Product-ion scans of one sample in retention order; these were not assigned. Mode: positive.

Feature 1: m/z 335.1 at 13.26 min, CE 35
  122.9 : 100

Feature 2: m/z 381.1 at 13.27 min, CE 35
  200.9 : 78
  202.0 : 85
  219.0 : 87
  220.0 : 100
  235.0 : 17
  308.5 : 17
  318.1 : 21
  322.1 : 12
  354.4 : 12
  363.6 : 32

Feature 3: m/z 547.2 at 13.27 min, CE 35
  187.1 : 46
  205.0 : 30
  296.3 : 36
  309.3 : 62
  325.1 : 19
  349.0 : 21
  367.0 : 100
  385.1 : 94
  510.8 : 33
  529.1 : 93

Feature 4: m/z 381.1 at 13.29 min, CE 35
  141.0 : 2
  201.0 : 100
  219.0 : 84
  235.2 : 5
  266.2 : 3
  290.3 : 7
  303.0 : 2
  361.8 : 2
  363.0 : 15

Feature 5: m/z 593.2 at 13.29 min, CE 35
  284.9 : 83
  309.1 : 23
  310.9 : 23
  328.9 : 14
  405.0 : 29
  440.9 : 17
  443.0 : 20
  460.9 : 100
  495.0 : 25
  574.9 : 22

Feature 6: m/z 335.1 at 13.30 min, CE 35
  122.9 : 100

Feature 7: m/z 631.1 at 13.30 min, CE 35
  323.1 : 69
  394.1 : 7
  395.0 : 7
  421.2 : 12
  439.0 : 100
  455.2 : 82
  460.1 : 11
  469.0 : 5
  479.1 : 39
  613.1 : 14

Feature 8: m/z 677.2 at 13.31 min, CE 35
  335.1 : 100
  383.2 : 31
  386.3 : 12
  505.5 : 60
  513.2 : 17
  515.1 : 23
  556.7 : 28
  568.7 : 23
  617.9 : 14
  628.7 : 18

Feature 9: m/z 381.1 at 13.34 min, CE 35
  200.9 : 100
  205.9 : 4
  219.0 : 68
  285.1 : 6
  290.9 : 5
  308.6 : 5
  321.1 : 10
  361.1 : 9
  362.2 : 5
  363.1 : 8

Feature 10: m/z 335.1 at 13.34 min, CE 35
  122.9 : 100

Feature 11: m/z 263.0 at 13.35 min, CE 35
  129.0 : 16
  130.0 : 46
  133.9 : 80
  147.0 : 65
  201.0 : 19
  209.1 : 18
  217.1 : 12
  227.0 : 45
  228.1 : 12
  245.1 : 100

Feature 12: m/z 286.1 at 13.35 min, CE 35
  123.9 : 100

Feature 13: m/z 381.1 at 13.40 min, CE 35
  200.8 : 100
  219.0 : 61
  249.2 : 4
  260.9 : 5
  262.8 : 4
  284.6 : 7
  291.0 : 5
  361.0 : 9
  362.8 : 31
  363.5 : 12

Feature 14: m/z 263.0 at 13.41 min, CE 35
  83.8 : 16
  129.0 : 36
  130.0 : 73
  134.0 : 35
  147.0 : 100
  199.1 : 15
  201.0 : 15
  209.1 : 28
  227.0 : 47
  245.0 : 72

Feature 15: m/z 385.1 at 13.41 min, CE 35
  139.1 : 8
  146.8 : 13
  156.9 : 9
  193.0 : 100
  204.0 : 25
  205.0 : 13
  289.1 : 7
  366.4 : 12
  367.1 : 19
  375.7 : 6

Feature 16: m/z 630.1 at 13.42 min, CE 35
  348.1 : 4
  394.1 : 100
  438.0 : 77
  585.5 : 2

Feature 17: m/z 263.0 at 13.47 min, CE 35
  84.0 : 31
  129.0 : 42
  130.0 : 61
  147.0 : 100
  199.1 : 19
  209.1 : 53
  217.0 : 19
  227.0 : 77
  244.2 : 11
  245.1 : 62

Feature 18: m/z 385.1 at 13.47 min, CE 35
  128.8 : 6
  139.0 : 7
  146.9 : 11
  156.9 : 7
  185.9 : 8
  193.0 : 100
  204.0 : 33
  205.0 : 25
  366.3 : 13
  367.2 : 13

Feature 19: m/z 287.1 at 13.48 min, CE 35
  124.0 : 3
  168.0 : 14
  169.0 : 5
  186.0 : 100
  197.0 : 19
  223.1 : 3
  241.1 : 6
  269.1 : 7

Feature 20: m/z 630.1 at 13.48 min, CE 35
  348.0 : 3
  394.0 : 100
  438.1 : 70
  585.3 : 2

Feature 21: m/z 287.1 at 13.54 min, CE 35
  167.9 : 14
  169.0 : 5
  186.0 : 100
  197.0 : 17
  223.1 : 3
  241.1 : 7
  269.1 : 6

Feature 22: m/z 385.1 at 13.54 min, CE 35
  138.0 : 8
  138.9 : 13
  187.0 : 7
  193.0 : 100
  204.0 : 73
  205.0 : 84
  223.1 : 8
  349.0 : 11
  366.5 : 12
  367.2 : 45

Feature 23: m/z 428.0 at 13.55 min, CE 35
  135.9 : 100
  232.0 : 4
  298.0 : 14
  299.1 : 3
  330.1 : 2
  348.1 : 44
  409.2 : 3
  410.2 : 3

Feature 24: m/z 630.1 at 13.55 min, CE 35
  348.1 : 2
  394.0 : 100
  438.0 : 70
  611.9 : 3

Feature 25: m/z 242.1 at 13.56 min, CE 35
  152.0 : 6
  155.9 : 4
  179.8 : 16
  187.0 : 11
  188.8 : 21
  196.1 : 4
  198.1 : 26
  206.8 : 16
  224.0 : 100
  224.9 : 22

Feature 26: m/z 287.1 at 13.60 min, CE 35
  168.0 : 13
  169.0 : 4
  186.0 : 100
  197.0 : 17
  223.1 : 2
  241.0 : 6
  269.1 : 6

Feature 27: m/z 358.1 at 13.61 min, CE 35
  132.0 : 3
  134.0 : 100
  199.2 : 3
  227.0 : 9
  245.0 : 16
  261.2 : 4
  312.2 : 8
  339.3 : 6
  340.2 : 9
  348.9 : 7

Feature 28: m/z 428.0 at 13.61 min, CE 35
  135.9 : 100
  232.1 : 4
  298.0 : 16
  299.2 : 3
  330.0 : 3
  348.0 : 49
  409.1 : 3
  410.2 : 4

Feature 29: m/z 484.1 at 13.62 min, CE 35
  355.1 : 100
  409.2 : 4
  466.2 : 3

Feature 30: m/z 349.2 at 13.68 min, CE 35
  111.9 : 3
  175.0 : 100
  330.5 : 5
  331.2 : 13
  339.8 : 10

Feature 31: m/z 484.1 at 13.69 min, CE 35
  355.1 : 100
  409.1 : 4
  466.1 : 3

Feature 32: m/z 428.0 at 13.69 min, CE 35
  135.9 : 100
  232.0 : 4
  298.0 : 21
  299.1 : 3
  330.0 : 2
  348.0 : 50
  409.0 : 4

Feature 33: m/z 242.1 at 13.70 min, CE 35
  75.9 : 5
  129.9 : 5
  176.9 : 10
  189.0 : 15
  206.6 : 16
  210.9 : 4
  219.6 : 8
  224.0 : 100
  225.0 : 19
  233.6 : 4

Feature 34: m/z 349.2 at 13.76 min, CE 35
  111.9 : 3
  175.0 : 100
  290.1 : 4
  330.5 : 3
  331.1 : 8
  339.8 : 12

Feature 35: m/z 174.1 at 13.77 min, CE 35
  83.9 : 22
  127.9 : 100

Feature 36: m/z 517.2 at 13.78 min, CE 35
  174.7 : 55
  313.1 : 26
  381.1 : 63
  403.5 : 19
  419.2 : 51
  428.7 : 25
  473.3 : 71
  499.5 : 100
  500.3 : 24
  508.1 : 17

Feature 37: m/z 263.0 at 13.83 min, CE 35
  148.1 : 10
  203.2 : 6
  215.0 : 6
  217.0 : 50
  227.0 : 11
  227.9 : 19
  243.9 : 7
  245.0 : 100
  245.9 : 8
  254.9 : 23

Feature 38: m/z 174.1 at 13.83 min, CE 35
  83.9 : 24
  127.9 : 100

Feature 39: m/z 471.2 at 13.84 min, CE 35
  227.0 : 2
  245.1 : 100
  358.2 : 7

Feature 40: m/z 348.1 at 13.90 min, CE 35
  119.0 : 6
  135.9 : 100

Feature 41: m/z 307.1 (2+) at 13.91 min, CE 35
  129.9 : 97
  242.7 : 35
  269.6 : 28
  275.6 : 60
  298.5 : 74
  299.2 : 10
  355.1 : 100
  409.2 : 13
  484.1 : 62
  538.2 : 11

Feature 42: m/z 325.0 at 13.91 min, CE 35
  96.8 : 100
  194.9 : 8
  212.2 : 8
  212.9 : 57
  227.0 : 9
  268.1 : 83
  269.3 : 13
  288.9 : 3
  307.0 : 2

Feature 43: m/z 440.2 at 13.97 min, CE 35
  179.0 : 9
  181.0 : 10
  223.0 : 16
  287.0 : 60
  305.0 : 100
  320.8 : 11
  323.0 : 23
  335.2 : 11
  360.3 : 12
  422.0 : 99

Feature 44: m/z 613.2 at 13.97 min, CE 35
  355.1 : 61
  356.2 : 54
  410.2 : 3
  466.1 : 3
  467.2 : 7
  484.1 : 35
  485.1 : 100
  539.2 : 3
  596.1 : 30

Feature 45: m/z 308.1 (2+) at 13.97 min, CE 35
  129.9 : 10
  162.0 : 26
  178.9 : 100
  233.0 : 17
  270.3 : 5
  276.2 : 6
  290.1 : 7
  299.2 : 12
  355.2 : 6
  357.2 : 5

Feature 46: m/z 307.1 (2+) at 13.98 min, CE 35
  129.9 : 85
  242.6 : 29
  269.6 : 32
  275.6 : 46
  298.5 : 81
  299.2 : 9
  355.1 : 100
  409.1 : 13
  484.1 : 62
  538.1 : 13

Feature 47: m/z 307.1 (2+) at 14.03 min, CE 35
  129.9 : 92
  242.5 : 19
  243.2 : 7
  269.6 : 36
  275.6 : 46
  298.6 : 85
  355.1 : 100
  409.2 : 10
  484.1 : 58
  538.2 : 13

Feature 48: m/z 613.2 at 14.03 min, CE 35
  355.1 : 51
  356.1 : 59
  410.1 : 4
  466.2 : 3
  467.2 : 5
  484.1 : 34
  485.1 : 100
  539.2 : 5
  596.2 : 27

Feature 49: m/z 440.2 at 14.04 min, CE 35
  217.0 : 29
  228.2 : 19
  269.0 : 31
  286.8 : 28
  305.0 : 31
  311.3 : 31
  329.3 : 16
  404.3 : 30
  406.7 : 18
  422.2 : 100

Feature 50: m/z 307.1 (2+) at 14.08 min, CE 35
  129.9 : 20
  161.9 : 23
  178.9 : 100
  233.0 : 13
  276.2 : 12
  299.2 : 26
  355.1 : 9
  356.0 : 10
  357.1 : 7
  485.1 : 9

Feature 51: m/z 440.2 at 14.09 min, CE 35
  156.9 : 14
  244.2 : 26
  286.9 : 21
  304.9 : 27
  342.1 : 14
  397.3 : 14
  407.7 : 23
  422.1 : 100
  423.1 : 14
  431.3 : 38

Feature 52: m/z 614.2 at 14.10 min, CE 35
  355.1 : 53
  356.1 : 55
  409.1 : 2
  410.2 : 4
  467.2 : 6
  484.1 : 41
  485.1 : 100
  539.2 : 4
  595.4 : 3
  596.2 : 24

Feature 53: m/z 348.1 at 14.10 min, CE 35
  118.9 : 6
  135.9 : 100

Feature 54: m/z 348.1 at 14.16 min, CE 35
  118.9 : 6
  135.9 : 100
  330.2 : 2

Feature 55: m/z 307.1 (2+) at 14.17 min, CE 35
  130.0 : 99
  162.0 : 14
  179.0 : 48
  242.7 : 30
  269.7 : 45
  275.7 : 60
  298.6 : 97
  355.1 : 100
  484.1 : 65
  538.2 : 19

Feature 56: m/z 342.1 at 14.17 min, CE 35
  118.0 : 100
  306.7 : 2
  323.2 : 3
  324.1 : 9
  325.1 : 2

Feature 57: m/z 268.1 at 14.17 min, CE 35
  135.9 : 100

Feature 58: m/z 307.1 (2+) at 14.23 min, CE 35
  129.9 : 96
  162.0 : 15
  179.0 : 45
  242.7 : 40
  269.7 : 37
  275.7 : 56
  298.5 : 85
  299.3 : 23
  355.1 : 100
  484.1 : 78

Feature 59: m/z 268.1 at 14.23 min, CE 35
  135.9 : 100

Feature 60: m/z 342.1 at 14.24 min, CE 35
  118.0 : 100
  253.7 : 3
  307.1 : 2
  323.4 : 3
  324.1 : 5
  325.1 : 3

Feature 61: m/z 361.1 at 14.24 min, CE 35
  128.9 : 29
  242.2 : 24
  270.1 : 17
  300.2 : 21
  315.2 : 100
  325.1 : 18
  342.2 : 20
  343.2 : 95
  344.1 : 33
  351.6 : 19

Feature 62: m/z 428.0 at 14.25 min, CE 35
  135.9 : 100
  232.1 : 4
  298.1 : 13
  299.1 : 3
  330.0 : 4
  348.2 : 49
  409.2 : 5
  410.1 : 7
  418.9 : 2

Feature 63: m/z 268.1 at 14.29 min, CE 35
  135.9 : 100

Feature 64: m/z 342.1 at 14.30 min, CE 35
  118.0 : 100
  253.6 : 3
  323.8 : 9
  324.7 : 11
  333.0 : 2

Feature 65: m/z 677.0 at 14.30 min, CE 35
  369.1 : 50
  404.1 : 43
  501.1 : 43
  530.3 : 46
  554.5 : 55
  571.3 : 27
  572.1 : 49
  633.2 : 30
  659.1 : 100
  660.0 : 52

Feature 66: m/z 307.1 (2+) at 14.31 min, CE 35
  129.9 : 95
  161.9 : 13
  179.0 : 37
  242.6 : 31
  269.7 : 32
  275.6 : 57
  298.6 : 90
  355.1 : 100
  356.1 : 13
  484.1 : 71

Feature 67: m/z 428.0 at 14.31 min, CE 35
  135.9 : 100
  232.0 : 3
  298.0 : 13
  299.1 : 3
  330.0 : 3
  348.0 : 46
  409.2 : 6
  410.2 : 10

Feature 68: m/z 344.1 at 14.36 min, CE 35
  225.0 : 4
  269.0 : 42
  280.2 : 2
  298.1 : 3
  326.1 : 100
  327.2 : 3

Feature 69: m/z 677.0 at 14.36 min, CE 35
  240.1 : 38
  417.0 : 38
  500.8 : 100
  542.3 : 31
  544.1 : 86
  545.0 : 32
  572.6 : 45
  604.7 : 30
  632.8 : 30
  658.8 : 74

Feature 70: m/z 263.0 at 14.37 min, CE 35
  196.2 : 10
  216.1 : 11
  216.9 : 50
  227.1 : 17
  227.9 : 13
  234.1 : 15
  235.0 : 17
  244.1 : 46
  245.1 : 100
  246.0 : 19

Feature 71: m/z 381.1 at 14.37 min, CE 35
  201.0 : 4
  218.0 : 100
  219.0 : 43
  261.0 : 11
  290.8 : 22
  308.3 : 6
  318.9 : 21
  320.9 : 10
  345.0 : 5
  363.0 : 33

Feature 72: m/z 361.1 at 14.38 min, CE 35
  128.9 : 14
  146.9 : 11
  187.0 : 14
  245.1 : 11
  270.9 : 46
  315.2 : 94
  329.3 : 13
  342.5 : 26
  343.2 : 100
  344.1 : 26

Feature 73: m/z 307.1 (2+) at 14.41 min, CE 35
  129.9 : 100
  242.5 : 27
  243.1 : 10
  269.6 : 29
  275.7 : 43
  298.5 : 75
  355.1 : 100
  409.2 : 13
  484.1 : 65
  538.2 : 12

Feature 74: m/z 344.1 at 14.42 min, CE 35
  197.0 : 2
  225.0 : 4
  269.0 : 44
  280.1 : 2
  298.1 : 3
  326.1 : 100
  327.2 : 2

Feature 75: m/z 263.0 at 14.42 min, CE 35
  172.8 : 12
  176.9 : 21
  216.4 : 14
  217.1 : 30
  227.9 : 13
  232.9 : 9
  235.0 : 22
  244.1 : 35
  245.1 : 100
  246.0 : 19

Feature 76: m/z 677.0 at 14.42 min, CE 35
  372.1 : 43
  440.5 : 42
  486.8 : 73
  500.6 : 39
  504.5 : 36
  514.1 : 100
  543.0 : 49
  572.7 : 56
  575.3 : 45
  659.2 : 43

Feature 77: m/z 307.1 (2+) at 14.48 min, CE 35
  130.0 : 96
  242.7 : 45
  269.6 : 35
  275.5 : 48
  289.0 : 13
  298.5 : 80
  355.1 : 100
  409.2 : 12
  484.1 : 62
  538.1 : 16

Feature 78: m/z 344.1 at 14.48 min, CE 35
  225.0 : 5
  269.1 : 41
  298.1 : 2
  326.1 : 100
  327.2 : 2

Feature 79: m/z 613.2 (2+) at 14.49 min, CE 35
  355.1 : 75
  409.1 : 4
  466.2 : 6
  484.2 : 100
  595.2 : 18

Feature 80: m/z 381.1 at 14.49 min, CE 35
  218.0 : 100
  219.1 : 46
  260.9 : 18
  290.9 : 23
  308.3 : 5
  319.1 : 21
  320.9 : 19
  345.0 : 8
  362.9 : 42
  371.4 : 4

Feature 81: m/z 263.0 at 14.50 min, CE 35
  173.0 : 14
  177.0 : 13
  216.7 : 100
  227.1 : 9
  228.1 : 11
  234.3 : 20
  235.0 : 32
  244.2 : 56
  245.0 : 88
  245.9 : 12

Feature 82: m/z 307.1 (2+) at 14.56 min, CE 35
  129.9 : 95
  242.6 : 37
  269.5 : 32
  275.5 : 47
  289.0 : 22
  298.5 : 79
  355.1 : 100
  409.1 : 14
  484.1 : 71
  538.2 : 15

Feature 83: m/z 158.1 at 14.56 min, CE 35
  83.8 : 100

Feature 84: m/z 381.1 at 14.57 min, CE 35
  218.0 : 100
  219.0 : 41
  261.0 : 28
  273.0 : 6
  290.9 : 40
  319.0 : 31
  321.0 : 31
  337.0 : 5
  345.1 : 8
  363.0 : 72

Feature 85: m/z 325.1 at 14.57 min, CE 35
  96.9 : 3
  212.0 : 3
  213.0 : 3
  268.1 : 100
  269.1 : 21
  270.9 : 3
  288.8 : 9

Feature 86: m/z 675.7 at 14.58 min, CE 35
  453.2 : 93
  457.1 : 59
  482.8 : 52
  499.8 : 57
  504.3 : 64
  558.7 : 48
  576.8 : 73
  612.7 : 53
  631.4 : 100
  658.0 : 48

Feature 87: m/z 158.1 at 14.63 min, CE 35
  83.8 : 100

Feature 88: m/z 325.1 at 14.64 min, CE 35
  96.9 : 2
  212.1 : 4
  268.1 : 100
  269.2 : 18
  271.0 : 3
  288.9 : 9
  307.1 : 2

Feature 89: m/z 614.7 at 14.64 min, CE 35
  355.1 : 59
  356.1 : 60
  357.2 : 37
  452.7 : 15
  484.0 : 35
  485.2 : 100
  486.2 : 36
  517.0 : 12
  596.3 : 32
  597.4 : 15

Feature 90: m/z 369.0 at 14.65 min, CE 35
  248.9 : 37
  261.0 : 34
  278.8 : 100
  281.0 : 3
  308.9 : 41
  325.0 : 2
  350.9 : 13

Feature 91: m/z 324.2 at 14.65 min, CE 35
  212.0 : 3
  268.1 : 100

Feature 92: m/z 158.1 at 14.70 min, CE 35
  83.9 : 100

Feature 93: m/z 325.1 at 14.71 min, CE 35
  96.9 : 2
  212.0 : 3
  268.1 : 100
  269.1 : 19
  271.0 : 2
  288.8 : 10
  306.9 : 3

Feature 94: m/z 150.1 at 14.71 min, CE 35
  103.9 : 33
  132.9 : 100

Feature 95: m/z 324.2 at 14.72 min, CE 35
  212.1 : 4
  268.1 : 100

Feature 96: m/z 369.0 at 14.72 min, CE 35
  248.9 : 41
  260.9 : 32
  278.8 : 100
  281.0 : 2
  309.0 : 45
  350.9 : 12

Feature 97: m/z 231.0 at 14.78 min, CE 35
  130.9 : 29
  143.0 : 25
  168.8 : 44
  170.9 : 29
  183.1 : 25
  185.0 : 100
  187.0 : 64
  194.9 : 46
  212.4 : 50
  213.0 : 78

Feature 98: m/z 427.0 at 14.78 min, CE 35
  298.1 : 39
  306.9 : 73
  318.9 : 81
  321.0 : 5
  331.0 : 5
  336.9 : 100
  366.9 : 70
  383.1 : 6
  391.0 : 16
  409.0 : 91

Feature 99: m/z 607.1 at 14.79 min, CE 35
  415.1 : 2
  427.0 : 100
  588.9 : 2

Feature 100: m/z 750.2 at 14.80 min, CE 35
  343.1 : 30
  443.7 : 13
  451.1 : 28
  514.0 : 52
  558.8 : 44
  588.6 : 14
  615.9 : 100
  651.8 : 14
  714.2 : 33
  731.4 : 24

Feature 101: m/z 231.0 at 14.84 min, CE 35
  144.0 : 11
  159.1 : 17
  168.8 : 10
  185.0 : 45
  186.1 : 18
  187.1 : 26
  200.9 : 19
  207.6 : 11
  212.2 : 45
  213.0 : 100

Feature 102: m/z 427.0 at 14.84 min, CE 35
  298.1 : 23
  306.9 : 74
  318.9 : 92
  321.1 : 5
  330.9 : 4
  336.3 : 9
  337.0 : 92
  366.9 : 76
  391.0 : 13
  409.0 : 100

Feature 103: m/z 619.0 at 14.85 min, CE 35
  306.9 : 2
  319.0 : 2
  336.9 : 3
  366.9 : 3
  409.0 : 3
  427.0 : 100
  439.0 : 29
  521.1 : 2
  600.5 : 7

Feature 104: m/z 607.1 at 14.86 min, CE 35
  408.9 : 3
  427.0 : 100
  589.1 : 2

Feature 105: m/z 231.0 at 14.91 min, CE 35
  103.1 : 10
  124.9 : 16
  151.8 : 11
  152.9 : 12
  186.9 : 24
  195.0 : 23
  200.1 : 20
  202.9 : 21
  212.1 : 61
  212.9 : 100

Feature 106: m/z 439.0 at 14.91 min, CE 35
  305.0 : 3
  333.0 : 8
  376.9 : 4
  394.0 : 4
  395.0 : 4
  403.0 : 11
  420.9 : 100

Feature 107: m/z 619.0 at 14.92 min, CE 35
  318.9 : 3
  336.9 : 2
  367.0 : 3
  409.0 : 3
  427.0 : 100
  439.0 : 24
  521.1 : 2
  600.2 : 4
  600.9 : 5

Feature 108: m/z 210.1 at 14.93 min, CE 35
  174.9 : 6
  192.8 : 100

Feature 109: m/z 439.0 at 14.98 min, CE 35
  304.9 : 4
  333.0 : 8
  377.0 : 5
  394.0 : 4
  395.0 : 4
  403.0 : 11
  420.9 : 100

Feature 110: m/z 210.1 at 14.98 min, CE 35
  174.9 : 6
  192.8 : 100

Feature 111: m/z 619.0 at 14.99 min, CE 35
  336.9 : 2
  409.0 : 5
  426.9 : 100
  439.0 : 24
  600.6 : 8

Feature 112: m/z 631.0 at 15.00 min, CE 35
  420.9 : 5
  439.0 : 100

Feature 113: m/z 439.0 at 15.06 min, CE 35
  304.9 : 3
  314.9 : 2
  333.0 : 8
  377.0 : 5
  394.0 : 3
  395.1 : 5
  402.9 : 11
  420.9 : 100

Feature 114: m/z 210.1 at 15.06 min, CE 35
  174.9 : 6
  192.8 : 100

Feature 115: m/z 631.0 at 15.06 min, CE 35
  420.9 : 8
  439.0 : 100

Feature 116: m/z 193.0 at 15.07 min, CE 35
  146.9 : 10
  156.9 : 5
  174.8 : 100

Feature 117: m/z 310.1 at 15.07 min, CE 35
  117.9 : 100
  181.0 : 4
  213.7 : 12
  291.1 : 3
  292.1 : 6

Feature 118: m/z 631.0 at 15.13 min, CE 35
  421.0 : 7
  438.9 : 100

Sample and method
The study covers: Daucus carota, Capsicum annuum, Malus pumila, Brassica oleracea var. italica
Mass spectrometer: LTQ-FT (Thermo Fisher Scientific)
This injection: tissue: fruit; organism: Capsicum annuum; isolate: KDRI2022_SE62_KP008
Data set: LC-MS analysis of 15 vegetables and fruits
